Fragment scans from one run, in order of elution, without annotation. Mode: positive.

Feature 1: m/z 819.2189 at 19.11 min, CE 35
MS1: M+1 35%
  308.254 , 20
  332.991 , 94
  472.191 , 12
  477.044 , 11
  495.045 , 91
  607.700 , 26
  629.339 , 11
  657.045 , 34
  665.765 , 55
  666.497 , 31
  674.074 , 11
  679.772 , 86
  680.558 , 21
  688.006 , 41
  688.869 , 12
  713.149 , 20
  736.484 , 84
  737.487 , 29
  744.329 , 50
  745.331 , 21
  764.801 , 13
  766.206 , 12
  769.130 , 12
  777.724 , 100
  778.580 , 68
  779.388 , 12
  780.671 , 20
  786.364 , 73
  787.257 , 69
  790.897 , 25
  791.737 , 12
  792.595 , 12
  795.908 , 21
  801.084 , 69
  802.042 , 22
  808.571 , 11

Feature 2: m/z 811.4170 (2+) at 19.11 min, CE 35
  308.278 , 4
  439.198 , 2
  666.116 , 24
  667.016 , 3
  680.080 , 68
  680.968 , 11
  722.370 , 7
  722.997 , 13
  727.720 , 5
  728.577 , 3
  736.571 , 100
  737.438 , 19
  787.842 , 8
  788.609 , 13
  792.733 , 4
  793.616 , 9
  994.361 , 5
  995.478 , 3
  1065.418 , 7
  1066.391 , 7
  1164.467 , 22
  1165.496 , 14
  1166.535 , 4
  1221.472 , 11
  1222.535 , 9
  1223.478 , 4

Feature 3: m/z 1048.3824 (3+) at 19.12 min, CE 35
  946.024 , 8
  963.519 , 9
  965.625 , 8
  967.565 , 10
  970.512 , 12
  972.448 , 12
  982.338 , 9
  985.227 , 11
  986.360 , 9
  988.211 , 21
  994.501 , 23
  996.395 , 11
  1000.570 , 13
  1008.770 , 23
  1011.141 , 13
  1011.953 , 20
  1014.307 , 23
  1017.842 , 34
  1021.149 , 14
  1021.810 , 32
  1023.314 , 25
  1027.459 , 100
  1270.799 , 14
  1293.601 , 10
  1354.969 , 19
  1361.431 , 9
  1365.991 , 9
  1378.993 , 9
  1407.435 , 11
  1428.286 , 10
  1435.718 , 10
  1436.353 , 11
  1437.147 , 10
  1460.405 , 11
  1490.616 , 22
  1491.405 , 9

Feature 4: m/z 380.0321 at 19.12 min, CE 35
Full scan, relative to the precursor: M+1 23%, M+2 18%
  310.001 , 7
  310.984 , 25
  311.938 , 100

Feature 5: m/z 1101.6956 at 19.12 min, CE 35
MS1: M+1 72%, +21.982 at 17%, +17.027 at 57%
  339.143 , 10
  372.330 , 5
  391.221 , 3
  485.253 , 16
  486.255 , 11
  504.190 , 4
  514.197 , 2
  536.237 , 3
  598.381 , 4
  607.258 , 9
  619.465 , 2
  632.223 , 5
  647.295 , 28
  665.179 , 100
  834.395 , 2
  873.412 , 3
  891.105 , 8
  892.352 , 10
  970.206 , 6
  988.689 , 2
  1043.233 , 16
  1073.280 , 3
  1083.641 , 28

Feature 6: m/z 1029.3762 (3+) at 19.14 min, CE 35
  938.152 , 24
  945.763 , 21
  950.991 , 32
  952.014 , 18
  954.155 , 40
  963.831 , 20
  966.115 , 26
  968.005 , 19
  973.007 , 19
  975.089 , 40
  975.949 , 52
  981.465 , 20
  987.445 , 20
  993.677 , 36
  996.198 , 21
  997.118 , 28
  998.773 , 25
  999.480 , 22
  1000.802 , 32
  1001.620 , 19
  1002.693 , 80
  1005.752 , 22
  1008.121 , 100
  1008.807 , 83
  1011.723 , 19
  1232.860 , 20
  1340.559 , 19
  1349.253 , 29
  1350.751 , 20
  1375.634 , 23
  1378.183 , 19
  1407.357 , 38
  1408.016 , 24
  1431.260 , 22
  1462.121 , 46
  1463.246 , 42

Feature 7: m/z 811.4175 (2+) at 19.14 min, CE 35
  308.285 , 3
  538.241 , 3
  611.464 , 2
  666.061 , 21
  666.903 , 4
  671.696 , 3
  679.777 , 36
  680.473 , 40
  681.594 , 3
  722.641 , 18
  727.640 , 7
  728.331 , 2
  736.581 , 100
  737.401 , 15
  788.069 , 18
  788.938 , 3
  793.075 , 6
  793.956 , 5
  994.367 , 4
  995.549 , 4
  1065.339 , 9
  1066.448 , 7
  1164.524 , 19
  1165.511 , 13
  1166.458 , 4
  1221.477 , 9
  1222.506 , 8
  1223.410 , 3

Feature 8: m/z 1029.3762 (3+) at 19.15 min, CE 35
  930.565 , 13
  945.934 , 12
  951.459 , 9
  969.351 , 10
  970.257 , 8
  972.487 , 14
  973.425 , 14
  975.148 , 24
  981.450 , 14
  987.841 , 13
  990.134 , 10
  991.162 , 11
  992.945 , 24
  996.403 , 28
  998.859 , 19
  1000.035 , 11
  1000.883 , 11
  1002.408 , 43
  1008.168 , 100
  1012.016 , 11
  1014.368 , 9
  1317.403 , 8
  1340.958 , 12
  1349.659 , 36
  1369.774 , 8
  1407.138 , 13
  1413.781 , 8
  1421.180 , 11
  1424.610 , 8
  1427.702 , 17
  1431.788 , 9
  1451.212 , 10
  1453.622 , 13
  1459.213 , 9
  1462.013 , 43
  1466.595 , 12

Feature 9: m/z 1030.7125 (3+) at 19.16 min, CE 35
  892.613 , 11
  939.949 , 25
  948.576 , 14
  949.477 , 17
  954.767 , 14
  963.872 , 21
  968.038 , 11
  969.708 , 28
  973.432 , 13
  975.583 , 30
  976.398 , 17
  979.778 , 11
  991.749 , 15
  994.201 , 20
  996.056 , 18
  997.291 , 22
  999.774 , 21
  1002.907 , 69
  1003.735 , 14
  1008.788 , 100
  1009.650 , 35
  1015.187 , 23
  1309.473 , 16
  1346.695 , 14
  1350.702 , 32
  1370.489 , 21
  1373.108 , 11
  1375.701 , 17
  1379.498 , 22
  1401.300 , 12
  1408.022 , 37
  1430.850 , 11
  1460.386 , 13
  1463.613 , 18
  1467.279 , 11
  1473.323 , 13

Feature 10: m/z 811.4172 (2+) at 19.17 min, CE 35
  290.224 , 2
  308.311 , 6
  421.246 , 3
  456.189 , 3
  533.394 , 2
  538.237 , 3
  657.660 , 4
  665.809 , 14
  666.425 , 16
  667.165 , 6
  671.918 , 4
  680.044 , 100
  680.923 , 24
  722.591 , 28
  723.421 , 6
  727.820 , 10
  736.216 , 73
  736.846 , 89
  737.533 , 29
  780.242 , 2
  788.065 , 26
  788.882 , 7
  793.114 , 11
  794.071 , 7
  994.381 , 8
  995.353 , 5
  1065.430 , 13
  1066.398 , 11
  1067.355 , 3
  1136.464 , 3
  1164.484 , 28
  1165.524 , 25
  1166.490 , 7
  1221.525 , 14
  1222.520 , 18
  1223.529 , 6

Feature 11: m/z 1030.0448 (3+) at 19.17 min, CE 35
  895.672 , 13
  953.831 , 19
  954.608 , 22
  956.361 , 13
  962.908 , 17
  963.806 , 13
  967.460 , 14
  969.216 , 22
  970.236 , 15
  975.255 , 67
  987.510 , 23
  991.432 , 18
  996.897 , 30
  999.534 , 18
  1002.512 , 64
  1003.250 , 25
  1005.694 , 27
  1008.048 , 59
  1008.753 , 100
  1011.335 , 20
  1293.167 , 13
  1318.189 , 13
  1336.221 , 15
  1343.584 , 13
  1349.519 , 29
  1350.532 , 19
  1385.919 , 13
  1399.171 , 18
  1407.280 , 29
  1408.176 , 14
  1428.026 , 13
  1431.443 , 17
  1453.714 , 17
  1459.771 , 16
  1461.797 , 16
  1462.719 , 41

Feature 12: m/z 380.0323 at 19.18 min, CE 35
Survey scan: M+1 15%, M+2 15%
  310.001 , 7
  311.093 , 32
  311.930 , 100

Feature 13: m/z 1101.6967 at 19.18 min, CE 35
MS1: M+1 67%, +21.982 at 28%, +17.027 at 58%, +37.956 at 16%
  339.153 , 5
  357.120 , 3
  372.186 , 2
  391.211 , 3
  485.264 , 18
  486.249 , 11
  504.153 , 5
  514.328 , 3
  536.428 , 2
  598.291 , 5
  607.157 , 13
  619.461 , 3
  632.361 , 3
  647.224 , 23
  665.186 , 100
  745.378 , 4
  859.510 , 2
  875.352 , 4
  891.271 , 4
  892.217 , 5
  970.373 , 5
  988.287 , 4
  1043.370 , 19
  1073.392 , 2
  1083.492 , 28

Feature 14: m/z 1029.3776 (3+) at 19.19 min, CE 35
  911.506 , 10
  924.831 , 9
  942.162 , 15
  945.697 , 14
  951.437 , 11
  953.990 , 8
  963.571 , 17
  965.654 , 11
  968.978 , 10
  972.991 , 15
  975.124 , 31
  982.898 , 11
  989.594 , 9
  992.853 , 16
  998.777 , 28
  1000.268 , 10
  1002.250 , 32
  1005.515 , 11
  1008.182 , 100
  1011.877 , 9
  1013.975 , 10
  1264.496 , 18
  1317.278 , 8
  1319.937 , 8
  1345.802 , 8
  1349.489 , 17
  1372.806 , 8
  1398.151 , 10
  1406.875 , 10
  1407.522 , 13
  1418.523 , 8
  1424.295 , 9
  1430.749 , 14
  1453.285 , 19
  1459.597 , 8
  1462.146 , 35

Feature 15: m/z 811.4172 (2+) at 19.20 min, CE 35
  308.278 , 4
  421.225 , 2
  666.100 , 25
  667.025 , 4
  671.590 , 3
  680.064 , 72
  680.894 , 11
  722.345 , 10
  723.120 , 12
  727.616 , 7
  728.512 , 3
  736.582 , 100
  737.418 , 14
  780.263 , 2
  788.055 , 19
  788.961 , 3
  792.690 , 2
  793.499 , 7
  994.393 , 5
  995.471 , 3
  1065.394 , 10
  1066.458 , 6
  1164.435 , 23
  1165.515 , 14
  1166.505 , 4
  1221.447 , 12
  1222.465 , 9
  1223.443 , 2

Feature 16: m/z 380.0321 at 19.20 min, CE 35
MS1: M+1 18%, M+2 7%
  310.007 , 11
  311.190 , 55
  311.981 , 100

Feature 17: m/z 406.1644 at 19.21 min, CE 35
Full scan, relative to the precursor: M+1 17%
  179.042 , 2
  259.061 , 100
  277.124 , 4
  312.944 , 2
  388.124 , 12

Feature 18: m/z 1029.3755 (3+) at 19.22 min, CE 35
  931.086 , 19
  938.962 , 14
  939.980 , 13
  942.173 , 19
  951.455 , 27
  952.293 , 19
  953.497 , 22
  954.311 , 13
  960.272 , 13
  964.042 , 14
  969.062 , 15
  972.668 , 14
  975.101 , 24
  975.875 , 25
  981.365 , 13
  991.499 , 25
  992.876 , 21
  993.748 , 22
  996.166 , 19
  999.050 , 39
  1000.291 , 23
  1001.603 , 33
  1002.469 , 61
  1006.514 , 12
  1008.302 , 100
  1008.971 , 71
  1011.464 , 28
  1349.925 , 36
  1407.338 , 12
  1408.044 , 27
  1431.214 , 14
  1432.208 , 15
  1451.679 , 13
  1453.503 , 13
  1461.993 , 41
  1462.785 , 24

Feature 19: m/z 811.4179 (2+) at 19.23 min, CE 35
  308.199 , 3
  439.195 , 2
  456.262 , 3
  666.060 , 20
  666.920 , 4
  671.762 , 3
  679.726 , 35
  680.483 , 44
  681.512 , 3
  722.637 , 18
  723.614 , 3
  727.666 , 7
  728.348 , 3
  736.552 , 100
  737.359 , 19
  780.381 , 3
  787.814 , 7
  788.468 , 11
  793.003 , 6
  794.080 , 5
  994.458 , 4
  995.474 , 3
  1065.397 , 12
  1066.450 , 6
  1067.469 , 2
  1164.479 , 19
  1165.523 , 14
  1166.509 , 5
  1221.511 , 9
  1222.533 , 8
  1223.475 , 2

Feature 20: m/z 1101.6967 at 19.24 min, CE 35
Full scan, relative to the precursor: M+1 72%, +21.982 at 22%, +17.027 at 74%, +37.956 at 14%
  339.124 , 7
  357.289 , 2
  372.218 , 2
  391.208 , 2
  485.241 , 16
  486.219 , 9
  504.079 , 7
  514.265 , 3
  535.805 , 2
  598.284 , 4
  607.318 , 12
  619.337 , 2
  632.272 , 4
  637.317 , 2
  647.215 , 33
  665.314 , 100
  859.326 , 3
  891.455 , 4
  892.323 , 4
  970.284 , 2
  988.643 , 3
  1043.352 , 13
  1083.536 , 22

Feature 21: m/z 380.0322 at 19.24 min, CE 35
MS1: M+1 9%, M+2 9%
  310.107 , 12
  311.184 , 42
  311.985 , 100

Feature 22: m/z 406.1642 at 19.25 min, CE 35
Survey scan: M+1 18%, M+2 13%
  259.089 , 100
  277.056 , 5
  313.047 , 3
  388.055 , 12

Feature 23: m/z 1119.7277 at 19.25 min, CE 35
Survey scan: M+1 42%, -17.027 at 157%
  616.987 , 15
  645.320 , 6
  650.266 , 7
  658.254 , 8
  880.733 , 44
  937.986 , 100
  943.407 , 14
  986.979 , 15
  1013.287 , 12
  1027.960 , 30
  1061.454 , 25
  1086.049 , 4

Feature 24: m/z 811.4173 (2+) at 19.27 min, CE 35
  308.284 , 5
  421.262 , 3
  456.293 , 2
  538.312 , 3
  555.302 , 3
  666.048 , 37
  667.041 , 7
  671.442 , 3
  679.797 , 61
  680.469 , 68
  681.471 , 5
  722.647 , 35
  723.485 , 5
  727.301 , 3
  728.061 , 8
  736.288 , 100
  737.013 , 99
  780.333 , 3
  788.057 , 30
  788.951 , 5
  793.127 , 14
  793.997 , 7
  994.394 , 7
  995.362 , 7
  1065.451 , 17
  1066.457 , 9
  1067.560 , 2
  1136.558 , 2
  1164.465 , 35
  1165.472 , 20
  1166.447 , 7
  1221.464 , 16
  1222.592 , 14
  1223.688 , 4

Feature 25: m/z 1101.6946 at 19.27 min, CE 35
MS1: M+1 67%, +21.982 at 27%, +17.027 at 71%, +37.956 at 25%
  339.190 , 9
  357.186 , 3
  372.265 , 5
  391.315 , 3
  485.292 , 16
  486.201 , 10
  504.230 , 5
  514.217 , 6
  536.140 , 2
  598.237 , 3
  607.212 , 17
  619.224 , 4
  632.182 , 2
  637.320 , 3
  647.349 , 23
  665.198 , 100
  712.300 , 2
  745.264 , 2
  834.509 , 3
  891.449 , 5
  892.345 , 7
  970.348 , 2
  988.443 , 6
  1043.259 , 23
  1073.502 , 2
  1083.616 , 23

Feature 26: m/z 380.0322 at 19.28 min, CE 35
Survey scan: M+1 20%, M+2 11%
  310.008 , 6
  310.981 , 23
  312.026 , 100

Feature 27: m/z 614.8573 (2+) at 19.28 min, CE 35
  213.231 , 17
  310.226 , 61
  339.152 , 3
  357.181 , 20
  407.216 , 48
  409.564 , 2
  430.796 , 3
  451.152 , 6
  460.274 , 5
  464.220 , 38
  479.323 , 3
  494.786 , 2
  499.634 , 4
  508.684 , 28
  543.425 , 3
  548.512 , 4
  551.243 , 2
  557.312 , 35
  563.210 , 25
  567.362 , 6
  648.413 , 14
  662.272 , 4
  666.423 , 39
  667.573 , 4
  746.760 , 3
  747.422 , 14
  765.337 , 100
  766.416 , 2
  804.351 , 17
  822.417 , 64
  823.469 , 3
  872.378 , 28
  901.495 , 7
  919.527 , 58
  998.481 , 4
  1016.521 , 14

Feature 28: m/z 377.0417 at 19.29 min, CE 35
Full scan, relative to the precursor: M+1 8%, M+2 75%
  308.107 , 51
  309.016 , 100

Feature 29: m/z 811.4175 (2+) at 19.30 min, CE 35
  308.164 , 4
  456.287 , 3
  666.057 , 23
  666.869 , 7
  671.510 , 4
  679.747 , 38
  680.473 , 49
  722.615 , 19
  723.458 , 5
  727.584 , 6
  736.571 , 100
  737.352 , 21
  780.560 , 2
  788.107 , 16
  789.032 , 3
  793.211 , 7
  794.030 , 5
  994.383 , 4
  995.435 , 3
  1065.334 , 10
  1066.467 , 7
  1067.492 , 2
  1136.448 , 3
  1164.480 , 24
  1165.489 , 18
  1166.469 , 5
  1221.512 , 12
  1222.525 , 9
  1223.586 , 3

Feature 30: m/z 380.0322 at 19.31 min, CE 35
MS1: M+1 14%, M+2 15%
  310.106 , 9
  311.125 , 29
  311.927 , 100

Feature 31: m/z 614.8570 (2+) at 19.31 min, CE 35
  213.164 , 17
  310.197 , 57
  357.250 , 21
  402.720 , 4
  407.110 , 56
  430.725 , 5
  460.352 , 3
  464.122 , 32
  479.282 , 7
  499.671 , 7
  508.780 , 18
  539.446 , 4
  543.247 , 3
  550.227 , 3
  557.338 , 40
  563.223 , 29
  567.301 , 11
  597.194 , 9
  599.250 , 3
  648.349 , 12
  650.819 , 3
  662.140 , 8
  665.690 , 4
  666.314 , 50
  690.463 , 3
  747.397 , 18
  765.302 , 100
  798.969 , 3
  804.479 , 15
  822.385 , 78
  823.348 , 4
  872.369 , 27
  901.358 , 13
  919.555 , 46
  998.493 , 3
  1016.548 , 16

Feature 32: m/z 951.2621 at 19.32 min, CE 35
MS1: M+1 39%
  317.848 , 10
  333.104 , 36
  334.777 , 5
  341.980 , 4
  397.000 , 11
  437.196 , 4
  548.508 , 7
  598.274 , 14
  627.493 , 5
  629.618 , 5
  640.522 , 4
  643.274 , 5
  670.999 , 21
  698.392 , 5
  701.626 , 4
  702.599 , 12
  703.625 , 9
  723.444 , 7
  747.339 , 12
  759.800 , 21
  762.540 , 5
  787.890 , 6
  792.270 , 9
  818.372 , 4
  844.447 , 10
  852.278 , 21
  861.532 , 11
  862.441 , 7
  867.486 , 8
  869.430 , 7
  893.503 , 26
  902.220 , 23
  903.250 , 14
  904.183 , 100
  907.336 , 5
  933.380 , 5

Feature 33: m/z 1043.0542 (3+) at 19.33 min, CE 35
  919.303 , 15
  936.807 , 15
  946.121 , 15
  958.552 , 15
  959.467 , 18
  963.805 , 16
  967.807 , 15
  979.793 , 22
  982.949 , 29
  983.632 , 13
  986.907 , 32
  988.506 , 37
  989.187 , 25
  1002.910 , 25
  1003.696 , 29
  1005.256 , 16
  1006.447 , 25
  1008.937 , 50
  1011.420 , 16
  1012.607 , 65
  1018.275 , 100
  1019.423 , 15
  1022.393 , 39
  1276.306 , 18
  1369.944 , 16
  1370.646 , 49
  1381.393 , 15
  1427.926 , 30
  1443.804 , 14
  1453.330 , 15
  1454.643 , 15
  1474.200 , 22
  1478.706 , 14
  1479.913 , 21
  1482.860 , 43
  1515.867 , 20

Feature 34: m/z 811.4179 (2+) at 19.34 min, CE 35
  308.180 , 3
  439.248 , 2
  456.177 , 2
  538.208 , 2
  666.071 , 22
  666.957 , 5
  671.630 , 2
  679.805 , 34
  680.471 , 38
  681.504 , 3
  722.318 , 8
  723.008 , 14
  727.577 , 6
  728.465 , 3
  736.570 , 100
  737.425 , 16
  787.829 , 7
  788.521 , 10
  792.807 , 3
  793.567 , 6
  994.331 , 4
  1065.432 , 10
  1066.445 , 8
  1137.475 , 2
  1164.465 , 18
  1165.506 , 15
  1166.543 , 5
  1221.441 , 11
  1222.495 , 8
  1223.467 , 2

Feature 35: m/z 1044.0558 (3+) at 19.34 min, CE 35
  900.539 , 17
  957.873 , 21
  959.014 , 20
  964.221 , 23
  974.934 , 22
  982.855 , 19
  983.738 , 23
  987.195 , 17
  988.816 , 34
  989.691 , 58
  997.767 , 18
  1000.315 , 23
  1003.270 , 34
  1006.856 , 38
  1008.819 , 42
  1012.551 , 72
  1013.581 , 22
  1014.657 , 20
  1017.074 , 20
  1018.260 , 100
  1019.084 , 45
  1022.199 , 35
  1023.161 , 31
  1028.151 , 23
  1361.537 , 35
  1370.126 , 27
  1371.187 , 28
  1373.965 , 26
  1396.420 , 18
  1427.973 , 27
  1428.818 , 30
  1430.450 , 19
  1453.637 , 17
  1482.039 , 22
  1483.213 , 78
  1484.319 , 25

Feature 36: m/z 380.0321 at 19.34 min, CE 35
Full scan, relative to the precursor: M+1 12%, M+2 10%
  309.980 , 8
  310.969 , 26
  311.932 , 100

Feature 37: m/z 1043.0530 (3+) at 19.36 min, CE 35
  929.990 , 32
  943.076 , 23
  968.046 , 26
  975.115 , 22
  977.728 , 62
  979.478 , 42
  983.356 , 40
  986.841 , 35
  989.103 , 78
  995.100 , 22
  997.104 , 33
  998.488 , 26
  1003.130 , 36
  1005.380 , 32
  1008.376 , 29
  1009.108 , 57
  1012.603 , 100
  1013.894 , 35
  1018.125 , 92
  1018.862 , 62
  1021.933 , 26
  1022.897 , 45
  1025.733 , 24
  1028.002 , 21
  1362.341 , 25
  1370.040 , 28
  1370.983 , 28
  1377.227 , 22
  1399.033 , 27
  1418.803 , 26
  1428.213 , 34
  1474.362 , 29
  1475.351 , 29
  1482.788 , 36
  1483.703 , 45
  1493.633 , 24

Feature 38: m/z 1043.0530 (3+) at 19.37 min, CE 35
  938.751 , 23
  957.695 , 40
  973.215 , 34
  974.465 , 16
  977.030 , 20
  981.016 , 17
  983.173 , 35
  988.888 , 55
  993.203 , 29
  995.219 , 17
  1000.198 , 17
  1003.038 , 38
  1005.744 , 31
  1006.567 , 26
  1008.525 , 28
  1009.222 , 22
  1012.136 , 38
  1017.868 , 100
  1018.628 , 39
  1019.514 , 25
  1022.120 , 88
  1024.484 , 23
  1025.704 , 19
  1345.864 , 16
  1370.062 , 33
  1393.364 , 19
  1394.880 , 31
  1415.279 , 18
  1427.643 , 34
  1428.303 , 16
  1445.311 , 21
  1451.439 , 24
  1474.225 , 18
  1480.076 , 29
  1482.748 , 63
  1492.975 , 25

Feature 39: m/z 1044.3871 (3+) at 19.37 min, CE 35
  968.091 , 19
  975.107 , 16
  977.332 , 14
  983.919 , 25
  987.005 , 18
  988.099 , 18
  989.310 , 40
  994.087 , 15
  994.818 , 13
  996.591 , 14
  999.897 , 13
  1000.941 , 16
  1003.629 , 19
  1004.653 , 16
  1006.297 , 17
  1007.257 , 13
  1009.284 , 64
  1010.208 , 14
  1012.668 , 49
  1013.714 , 19
  1015.077 , 19
  1015.994 , 14
  1018.198 , 19
  1018.965 , 100
  1020.034 , 19
  1023.132 , 31
  1336.297 , 17
  1370.735 , 23
  1371.706 , 21
  1428.141 , 31
  1429.030 , 26
  1437.520 , 13
  1446.213 , 15
  1452.172 , 15
  1482.641 , 14
  1483.570 , 22

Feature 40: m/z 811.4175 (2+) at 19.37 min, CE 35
  308.150 , 3
  456.337 , 2
  538.304 , 3
  657.574 , 2
  665.794 , 12
  666.486 , 16
  671.100 , 3
  680.030 , 64
  680.894 , 14
  722.352 , 13
  723.046 , 9
  727.660 , 6
  728.485 , 2
  736.570 , 100
  737.433 , 17
  788.049 , 15
  788.968 , 4
  793.099 , 8
  793.972 , 4
  994.397 , 4
  995.367 , 3
  1065.393 , 8
  1066.458 , 8
  1164.513 , 20
  1165.484 , 15
  1166.498 , 4
  1221.484 , 10
  1222.485 , 8
  1223.514 , 3

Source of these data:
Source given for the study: Spinacia oleracea
Instrument: LTQ-FT (Thermo Fisher Scientific)
Run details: cultivar: Wasesaradaakari; tissue: leaf; treatment: no film; organism: Spinacia oleracea
